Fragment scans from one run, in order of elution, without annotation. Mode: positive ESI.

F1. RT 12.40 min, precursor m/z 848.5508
|| MZ || Int. [%] ||
|| 184.0737 || 100 ||
|| 86.0971 || 34 ||
|| 146.9820 || 21 ||
|| 629.5145 || 18 ||
|| 848.5573 || 18 ||
|| 91.9311 || 15 ||
|| 124.9999 || 14 ||
|| 789.4819 || 4 ||
|| 60.0817 || 3 ||
|| 630.5167 || 2 ||
|| 185.0784 || 2 ||

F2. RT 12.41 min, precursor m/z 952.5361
|| MZ || Int. [%] ||
|| 184.0737 || 100 ||
|| 86.0971 || 18 ||
|| 125.0002 || 13 ||
|| 185.0773 || 8 ||
|| 952.5417 || 7 ||
|| 98.9847 || 2 ||
|| 71.0738 || 2 ||

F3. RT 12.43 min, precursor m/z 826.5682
|| MZ || Int. [%] ||
|| 184.0737 || 100 ||
|| 86.0971 || 18 ||
|| 826.5735 || 12 ||
|| 125.0002 || 9 ||
|| 60.0817 || 4 ||
|| 185.0776 || 3 ||

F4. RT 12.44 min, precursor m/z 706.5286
|| MZ || Int. [%] ||
|| 184.0736 || 100 ||
|| 185.0772 || 21 ||
|| 86.0971 || 17 ||
|| 125.0001 || 10 ||
|| 186.0782 || 10 ||
|| 60.0816 || 4 ||
|| 87.1005 || 4 ||
|| 706.5372 || 3 ||

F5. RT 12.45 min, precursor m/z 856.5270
|| MZ || Int. [%] ||
|| 184.0736 || 100 ||
|| 86.0971 || 19 ||
|| 125.0001 || 10 ||
|| 185.0770 || 7 ||
|| 784.5870 || 4 ||
|| 60.0816 || 4 ||
|| 856.5347 || 2 ||

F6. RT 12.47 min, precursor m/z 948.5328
|| MZ || Int. [%] ||
|| 184.0736 || 100 ||
|| 86.0971 || 19 ||
|| 125.0002 || 13 ||
|| 948.5321 || 10 ||
|| 185.0773 || 4 ||

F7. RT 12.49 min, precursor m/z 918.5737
|| MZ || Int. [%] ||
|| 184.0736 || 100 ||
|| 86.0971 || 22 ||
|| 125.0002 || 12 ||
|| 918.5762 || 10 ||
|| 185.0774 || 4 ||
|| 104.1077 || 2 ||

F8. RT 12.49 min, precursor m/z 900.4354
|| MZ || Int. [%] ||
|| 184.0737 || 100 ||
|| 86.0971 || 19 ||
|| 125.0001 || 12 ||
|| 185.0771 || 5 ||
|| 91.9322 || 5 ||
|| 900.4405 || 4 ||

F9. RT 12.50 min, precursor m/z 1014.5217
|| MZ || Int. [%] ||
|| 184.0737 || 100 ||
|| 86.0972 || 19 ||
|| 125.0001 || 15 ||
|| 1014.5251 || 14 ||
|| 185.0772 || 3 ||
|| 98.9848 || 3 ||

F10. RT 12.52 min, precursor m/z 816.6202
|| MZ || Int. [%] ||
|| 184.0735 || 100 ||
|| 758.5700 || 18 ||
|| 86.0971 || 15 ||
|| 125.0001 || 8 ||
|| 759.5732 || 6 ||
|| 60.0816 || 3 ||
|| 185.0771 || 3 ||

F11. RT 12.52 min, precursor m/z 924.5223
|| MZ || Int. [%] ||
|| 184.0735 || 100 ||
|| 86.0971 || 21 ||
|| 125.0001 || 14 ||
|| 924.5237 || 13 ||
|| 185.0772 || 6 ||

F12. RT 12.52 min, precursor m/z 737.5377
|| MZ || Int. [%] ||
|| 184.0735 || 100 ||
|| 86.0971 || 15 ||
|| 554.4701 || 14 ||
|| 125.0001 || 8 ||
|| 737.5382 || 5 ||
|| 104.1075 || 5 ||
|| 185.0772 || 4 ||
|| 60.0816 || 3 ||
|| 555.4739 || 3 ||
|| 280.2646 || 2 ||

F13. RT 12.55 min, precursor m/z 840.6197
|| MZ || Int. [%] ||
|| 184.0735 || 100 ||
|| 86.0971 || 17 ||
|| 782.5698 || 14 ||
|| 125.0001 || 9 ||
|| 783.5721 || 3 ||
|| 60.0816 || 3 ||
|| 185.0771 || 3 ||

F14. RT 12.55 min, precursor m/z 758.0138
|| MZ || Int. [%] ||
|| 184.0735 || 100 ||
|| 86.0971 || 15 ||
|| 125.0001 || 8 ||
|| 60.0816 || 3 ||

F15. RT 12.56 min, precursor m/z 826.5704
|| MZ || Int. [%] ||
|| 184.0735 || 100 ||
|| 86.0971 || 18 ||
|| 125.0001 || 10 ||
|| 826.5735 || 10 ||
|| 60.0817 || 3 ||
|| 185.0771 || 3 ||

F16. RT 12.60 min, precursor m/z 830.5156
|| MZ || Int. [%] ||
|| 184.0736 || 100 ||
|| 86.0972 || 20 ||
|| 125.0001 || 11 ||
|| 830.5237 || 7 ||
|| 185.0772 || 5 ||
|| 60.0817 || 3 ||

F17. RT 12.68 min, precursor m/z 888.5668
|| MZ || Int. [%] ||
|| 184.0736 || 100 ||
|| 86.0972 || 18 ||
|| 830.5232 || 14 ||
|| 125.0004 || 9 ||
|| 185.0773 || 4 ||
|| 831.5269 || 4 ||

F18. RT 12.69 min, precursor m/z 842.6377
|| MZ || Int. [%] ||
|| 184.0735 || 100 ||
|| 86.0971 || 17 ||
|| 784.5855 || 15 ||
|| 125.0001 || 10 ||
|| 785.5887 || 4 ||
|| 60.0817 || 4 ||
|| 185.0771 || 3 ||

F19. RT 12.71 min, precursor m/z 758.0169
|| MZ || Int. [%] ||
|| 184.0736 || 100 ||
|| 86.0972 || 17 ||
|| 125.0002 || 9 ||
|| 60.0817 || 3 ||

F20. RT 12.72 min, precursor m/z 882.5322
|| MZ || Int. [%] ||
|| 184.0736 || 100 ||
|| 86.0971 || 21 ||
|| 605.5505 || 16 ||
|| 125.0001 || 12 ||
|| 185.0780 || 6 ||
|| 882.5355 || 5 ||
|| 95.0862 || 4 ||
|| 81.0706 || 3 ||
|| 606.5530 || 3 ||
|| 69.0707 || 3 ||
|| 71.0864 || 2 ||
|| 104.1075 || 2 ||
|| 109.1016 || 2 ||
|| 810.5980 || 2 ||

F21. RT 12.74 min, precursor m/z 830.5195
|| MZ || Int. [%] ||
|| 184.0736 || 100 ||
|| 86.0971 || 19 ||
|| 125.0002 || 10 ||
|| 830.5238 || 10 ||
|| 60.0817 || 3 ||
|| 185.0774 || 3 ||

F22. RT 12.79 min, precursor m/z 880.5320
|| MZ || Int. [%] ||
|| 184.0736 || 100 ||
|| 86.0971 || 18 ||
|| 125.0002 || 10 ||
|| 185.0773 || 5 ||
|| 91.9317 || 4 ||
|| 880.5284 || 3 ||
|| 822.5984 || 2 ||
|| 146.9819 || 2 ||

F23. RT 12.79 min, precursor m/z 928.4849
|| MZ || Int. [%] ||
|| 184.0737 || 100 ||
|| 86.0972 || 20 ||
|| 125.0002 || 12 ||
|| 928.4749 || 8 ||
|| 185.0771 || 6 ||
|| 71.0738 || 2 ||

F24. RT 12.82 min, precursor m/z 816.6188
|| MZ || Int. [%] ||
|| 184.0736 || 100 ||
|| 86.0971 || 15 ||
|| 758.5704 || 12 ||
|| 125.0002 || 8 ||
|| 60.0817 || 3 ||
|| 759.5755 || 3 ||
|| 185.0771 || 3 ||

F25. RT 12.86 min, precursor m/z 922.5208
|| MZ || Int. [%] ||
|| 184.0736 || 100 ||
|| 86.0971 || 21 ||
|| 125.0002 || 12 ||
|| 922.5248 || 8 ||
|| 185.0770 || 4 ||
|| 834.5967 || 3 ||
|| 835.5953 || 2 ||
|| 71.0738 || 2 ||

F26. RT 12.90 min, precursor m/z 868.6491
|| MZ || Int. [%] ||
|| 184.0736 || 100 ||
|| 86.0971 || 19 ||
|| 810.6007 || 17 ||
|| 125.0002 || 11 ||
|| 811.6053 || 4 ||
|| 185.0772 || 4 ||

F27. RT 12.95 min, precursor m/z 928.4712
|| MZ || Int. [%] ||
|| 184.0736 || 100 ||
|| 86.0971 || 19 ||
|| 125.0002 || 13 ||
|| 928.4752 || 13 ||
|| 185.0771 || 6 ||

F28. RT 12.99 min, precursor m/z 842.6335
|| MZ || Int. [%] ||
|| 184.0736 || 100 ||
|| 86.0972 || 15 ||
|| 784.5845 || 12 ||
|| 125.0002 || 8 ||
|| 185.0771 || 4 ||
|| 785.5890 || 3 ||
|| 60.0817 || 3 ||

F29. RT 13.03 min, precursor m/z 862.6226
|| MZ || Int. [%] ||
|| 184.0737 || 100 ||
|| 86.0972 || 16 ||
|| 125.0003 || 10 ||
|| 185.0776 || 6 ||
|| 60.0819 || 3 ||

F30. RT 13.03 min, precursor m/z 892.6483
|| MZ || Int. [%] ||
|| 184.0736 || 100 ||
|| 86.0972 || 17 ||
|| 834.6014 || 15 ||
|| 125.0001 || 11 ||
|| 835.6047 || 3 ||
|| 185.0779 || 2 ||

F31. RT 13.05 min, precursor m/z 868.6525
|| MZ || Int. [%] ||
|| 184.0736 || 100 ||
|| 86.0971 || 17 ||
|| 810.6005 || 17 ||
|| 125.0001 || 9 ||
|| 811.6046 || 5 ||
|| 185.0771 || 3 ||

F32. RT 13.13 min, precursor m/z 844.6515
|| MZ || Int. [%] ||
|| 184.0736 || 100 ||
|| 86.0972 || 15 ||
|| 786.6011 || 15 ||
|| 125.0002 || 8 ||
|| 787.6045 || 5 ||
|| 60.0817 || 3 ||
|| 185.0768 || 2 ||

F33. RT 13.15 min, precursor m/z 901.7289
|| MZ || Int. [%] ||
|| 184.0736 || 100 ||
|| 86.0972 || 16 ||
|| 786.6010 || 14 ||
|| 125.0004 || 6 ||
|| 787.6021 || 4 ||
|| 185.0775 || 4 ||

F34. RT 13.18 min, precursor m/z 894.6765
|| MZ || Int. [%] ||
|| 184.0736 || 100 ||
|| 86.0971 || 18 ||
|| 836.6158 || 13 ||
|| 125.0001 || 9 ||
|| 185.0771 || 4 ||
|| 835.6018 || 3 ||
|| 837.6208 || 3 ||

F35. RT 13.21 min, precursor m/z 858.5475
|| MZ || Int. [%] ||
|| 184.0735 || 100 ||
|| 86.0971 || 18 ||
|| 125.0001 || 11 ||
|| 858.5562 || 8 ||
|| 185.0771 || 5 ||
|| 60.0816 || 3 ||

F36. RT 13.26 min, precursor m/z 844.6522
|| MZ || Int. [%] ||
|| 184.0736 || 100 ||
|| 786.6016 || 18 ||
|| 86.0971 || 16 ||
|| 125.0001 || 7 ||
|| 787.6034 || 5 ||
|| 60.0816 || 3 ||
|| 185.0771 || 3 ||

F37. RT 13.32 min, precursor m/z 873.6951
|| MZ || Int. [%] ||
|| 184.0736 || 100 ||
|| 86.0971 || 19 ||
|| 185.0772 || 16 ||
|| 125.0002 || 12 ||
|| 814.6231 || 8 ||
|| 186.0781 || 6 ||
|| 815.6252 || 4 ||
|| 87.1004 || 3 ||
|| 91.9316 || 2 ||
|| 786.6013 || 2 ||

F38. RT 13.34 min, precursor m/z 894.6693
|| MZ || Int. [%] ||
|| 184.0737 || 100 ||
|| 86.0972 || 18 ||
|| 836.6169 || 16 ||
|| 125.0002 || 10 ||
|| 837.6221 || 5 ||
|| 185.0771 || 4 ||
|| 104.1077 || 2 ||

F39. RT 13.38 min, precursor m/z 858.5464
|| MZ || Int. [%] ||
|| 184.0736 || 100 ||
|| 86.0971 || 22 ||
|| 125.0002 || 11 ||
|| 858.5549 || 10 ||
|| 185.0772 || 4 ||
|| 60.0817 || 4 ||
|| 71.0737 || 2 ||

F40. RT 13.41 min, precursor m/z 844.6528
|| MZ || Int. [%] ||
|| 184.0736 || 100 ||
|| 86.0971 || 16 ||
|| 786.6017 || 12 ||
|| 125.0002 || 8 ||
|| 787.6022 || 4 ||
|| 60.0816 || 3 ||
|| 185.0775 || 2 ||

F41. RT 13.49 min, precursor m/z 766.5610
|| MZ || Int. [%] ||
|| 184.0736 || 100 ||
|| 86.0972 || 19 ||
|| 125.0002 || 9 ||
|| 627.5350 || 4 ||
|| 185.0772 || 4 ||
|| 146.9821 || 3 ||
|| 60.0817 || 3 ||
|| 95.0860 || 2 ||
|| 71.0863 || 2 ||
|| 69.0707 || 2 ||

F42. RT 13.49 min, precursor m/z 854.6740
|| MZ || Int. [%] ||
|| 184.0736 || 100 ||
|| 86.0971 || 16 ||
|| 796.6223 || 12 ||
|| 125.0001 || 9 ||
|| 185.0774 || 3 ||
|| 60.0817 || 3 ||
|| 797.6248 || 3 ||

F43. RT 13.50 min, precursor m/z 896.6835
|| MZ || Int. [%] ||
|| 184.0736 || 100 ||
|| 86.0971 || 17 ||
|| 838.6317 || 16 ||
|| 125.0002 || 9 ||
|| 839.6337 || 5 ||
|| 185.0773 || 4 ||

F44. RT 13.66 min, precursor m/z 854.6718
|| MZ || Int. [%] ||
|| 184.0737 || 100 ||
|| 86.0972 || 16 ||
|| 796.6209 || 13 ||
|| 125.0002 || 8 ||
|| 185.0770 || 4 ||
|| 797.6263 || 4 ||
|| 60.0817 || 3 ||

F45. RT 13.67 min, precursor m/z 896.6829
|| MZ || Int. [%] ||
|| 184.0736 || 100 ||
|| 86.0971 || 19 ||
|| 838.6339 || 13 ||
|| 125.0001 || 8 ||
|| 185.0771 || 5 ||
|| 839.6299 || 4 ||

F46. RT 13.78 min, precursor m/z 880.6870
|| MZ || Int. [%] ||
|| 184.0737 || 100 ||
|| 86.0972 || 18 ||
|| 125.0002 || 11 ||
|| 822.6358 || 8 ||
|| 146.9819 || 5 ||
|| 185.0770 || 4 ||
|| 823.6416 || 4 ||

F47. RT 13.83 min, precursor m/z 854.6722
|| MZ || Int. [%] ||
|| 184.0736 || 100 ||
|| 86.0971 || 17 ||
|| 796.6194 || 11 ||
|| 125.0001 || 8 ||
|| 185.0772 || 4 ||
|| 797.6227 || 3 ||
|| 60.0817 || 2 ||
|| 146.9824 || 2 ||

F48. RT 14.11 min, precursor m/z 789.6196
|| MZ || Int. [%] ||
|| 184.0736 || 100 ||
|| 86.0971 || 15 ||
|| 185.0771 || 12 ||
|| 125.0001 || 9 ||
|| 60.0817 || 4 ||
|| 186.0781 || 2 ||
|| 789.6083 || 2 ||

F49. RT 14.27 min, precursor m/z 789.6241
|| MZ || Int. [%] ||
|| 184.0736 || 100 ||
|| 86.0972 || 16 ||
|| 185.0772 || 14 ||
|| 125.0002 || 10 ||
|| 60.0816 || 3 ||
|| 186.0782 || 3 ||

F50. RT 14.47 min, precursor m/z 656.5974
|| MZ || Int. [%] ||
|| 59.0613 || 100 ||
|| 656.5956 || 70 ||
|| 91.9311 || 9 ||
|| 73.0292 || 3 ||
|| 439.3778 || 2 ||
|| 89.0604 || 2 ||
|| 95.0861 || 2 ||

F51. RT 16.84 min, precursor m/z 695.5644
|| MZ || Int. [%] ||
|| 59.0613 || 100 ||
|| 91.9344 || 28 ||
|| 327.2302 || 27 ||
|| 91.9283 || 20 ||
|| 445.2397 || 7 ||
|| 207.1440 || 7 ||
|| 418.6802 || 6 ||
|| 69.9752 || 6 ||
|| 71.0212 || 5 ||
|| 66.0221 || 5 ||

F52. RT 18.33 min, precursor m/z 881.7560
|| MZ || Int. [%] ||
|| 881.7554 || 100 ||
|| 184.0739 || 14 ||
|| 81.0709 || 14 ||
|| 71.0861 || 10 ||
|| 878.6288 || 10 ||
|| 91.9338 || 9 ||
|| 69.0707 || 8 ||
|| 95.9528 || 8 ||
|| 838.5876 || 7 ||
|| 67.0554 || 7 ||
|| 109.1015 || 7 ||
|| 97.1013 || 7 ||
|| 83.0862 || 7 ||
|| 65.9626 || 6 ||

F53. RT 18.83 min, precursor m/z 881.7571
|| MZ || Int. [%] ||
|| 881.7520 || 100 ||
|| 91.9297 || 15 ||
|| 81.0707 || 8 ||
|| 121.1016 || 8 ||
|| 265.2539 || 8 ||
|| 177.8171 || 8 ||
|| 148.8774 || 7 ||
|| 71.0866 || 7 ||
|| 673.6818 || 7 ||
|| 493.3994 || 7 ||
|| 69.0705 || 7 ||
|| 184.0739 || 6 ||
|| 67.0551 || 6 ||

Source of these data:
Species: Homo sapiens
Mass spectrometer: Q-Exactive
Study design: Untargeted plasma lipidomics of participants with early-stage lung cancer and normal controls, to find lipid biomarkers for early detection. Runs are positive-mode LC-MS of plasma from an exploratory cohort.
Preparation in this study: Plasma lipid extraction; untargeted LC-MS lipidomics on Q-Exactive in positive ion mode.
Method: positive mode LC-MS, Q-Exactive
Material: plasma
Clinical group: early-stage lung cancer
Project: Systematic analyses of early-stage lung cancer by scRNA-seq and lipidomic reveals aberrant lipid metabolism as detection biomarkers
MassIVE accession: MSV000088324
